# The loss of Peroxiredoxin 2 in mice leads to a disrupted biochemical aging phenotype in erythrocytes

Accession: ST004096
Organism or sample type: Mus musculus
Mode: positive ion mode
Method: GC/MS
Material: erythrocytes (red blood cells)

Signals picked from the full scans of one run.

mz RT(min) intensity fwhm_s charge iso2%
341.1 9.22 1.7e5 1 1 11
209.2 9.22 7.6e4 4 - -
75.3 9.23 1.4e5 3 - -
129.2 9.24 7.9e4 1 - -
76.2 9.24 7.9e4 1 - -
103.1 9.24 2.4e5 1 1 -
205.2 9.24 1.6e5 2 - -
234.2 9.24 1.3e5 1 - -
217.2 9.24 1.1e5 1 - -
74.1 9.24 1.0e5 2 - -
307.3 9.24 1.0e5 1 - -
191.1 9.24 6.9e4 1 - -
117.1 9.25 1.0e5 1 1 -
204.1 9.25 9.9e4 2 - -
306.4 9.25 9.1e4 2 - -
90.3 9.30 2.2e5 2 - -
219.2 9.30 2.0e5 2 - -
71.0 9.30 1.8e5 2 - -
65.1 9.30 1.7e5 1 - -
89.1 9.30 1.5e5 1 - -
119.1 9.30 1.4e5 1 - -
86.2 9.30 7.4e4 2 - -
85.2 9.30 7.1e4 2 - -
105.0 9.30 3.0e5 1 - -
57.1 9.30 2.2e5 1 - -
77.0 9.30 2.0e5 2 - -
133.1 9.30 1.9e5 1 - -
55.1 9.30 1.8e5 1 - -
104.1 9.30 1.4e5 1 - -
78.1 9.30 1.1e5 1 - -
217.4 9.30 1.1e5 1 - -
79.1 9.30 1.1e5 1 1 -
51.1 9.30 9.3e4 2 - -
115.2 9.30 8.3e4 1 - -
56.1 9.30 8.0e4 1 - -
103.1 9.30 7.2e4 2 - -
134.3 9.30 7.0e4 2 - -
89.9 9.31 1.1e5 1 - -
68.9 9.31 8.9e4 2 - -
117.1 9.31 8.0e4 2 - -
96.2 9.31 7.3e4 2 - -
70.3 9.31 7.0e4 3 - -
206.5 9.31 1.0e5 3 - -
281.2 9.34 1.4e5 5 - -
165.1 9.35 2.4e5 1 1 6
149.1 9.35 7.8e4 3 - -
220.0 9.35 7.6e4 1 - -
115.2 9.35 7.1e4 1 - -
261.3 9.36 3.1e5 1 - -
275.3 9.36 2.0e5 2 - -
145.2 9.36 1.8e5 1 - -
133.0 9.36 1.7e5 1 - -
161.0 9.36 1.5e5 1 - -
128.2 9.36 1.2e5 1 - -
55.2 9.36 1.2e5 1 - -
131.1 9.36 1.2e5 2 - -
105.1 9.36 1.2e5 1 - -
290.9 9.36 1.1e5 1 - -
76.1 9.36 1.0e5 1 - -
69.0 9.36 9.9e4 2 - -
262.3 9.36 9.6e4 1 1 -
177.2 9.36 9.2e4 1 - -
119.1 9.36 9.0e4 2 - -
191.2 9.36 8.6e4 3 - -
58.1 9.36 8.5e4 1 - -
59.1 9.36 8.5e4 1 - -
193.3 9.36 7.5e4 1 - -
148.4 9.36 7.4e4 2 - -
274.4 9.36 7.3e4 1 - -
142.2 9.36 7.3e4 1 - -
61.1 9.36 7.0e4 1 - -
203.3 9.36 6.8e4 2 - -
144.3 9.36 6.8e4 1 - -
189.1 9.36 2.1e5 1 - -
91.1 9.36 1.5e5 1 - -
129.1 9.36 1.4e5 1 - -
214.3 9.36 1.1e5 1 - -
219.2 9.36 1.1e5 1 - -
204.1 9.36 1.0e5 2 - -
209.1 9.36 8.3e4 2 1 -
101.1 9.36 7.8e4 1 - -
71.9 9.36 2.0e5 2 - -
206.6 9.38 9.7e4 1 - -
208.1 9.39 1.4e5 4 - -
347.2 9.41 1.0e5 1 1 19
148.0 9.41 7.0e4 4 - -
281.1 9.43 9.6e4 2 - -
72.3 9.45 8.4e4 5 - -
146.7 9.46 2.1e5 2 - -
148.1 9.46 9.8e4 1 - -
74.0 9.46 8.2e4 2 - -
260.4 9.47 1.8e5 1 - -
259.9 9.47 1.6e5 1 - -
128.1 9.47 1.6e5 1 - -
261.2 9.47 1.2e5 1 1 -
216.9 9.47 1.2e5 2 - -
55.1 9.47 8.7e4 1 - -
217.3 9.47 1.7e5 2 - -
69.0 9.48 8.0e4 6 - -
72.4 9.48 1.3e5 3 - -
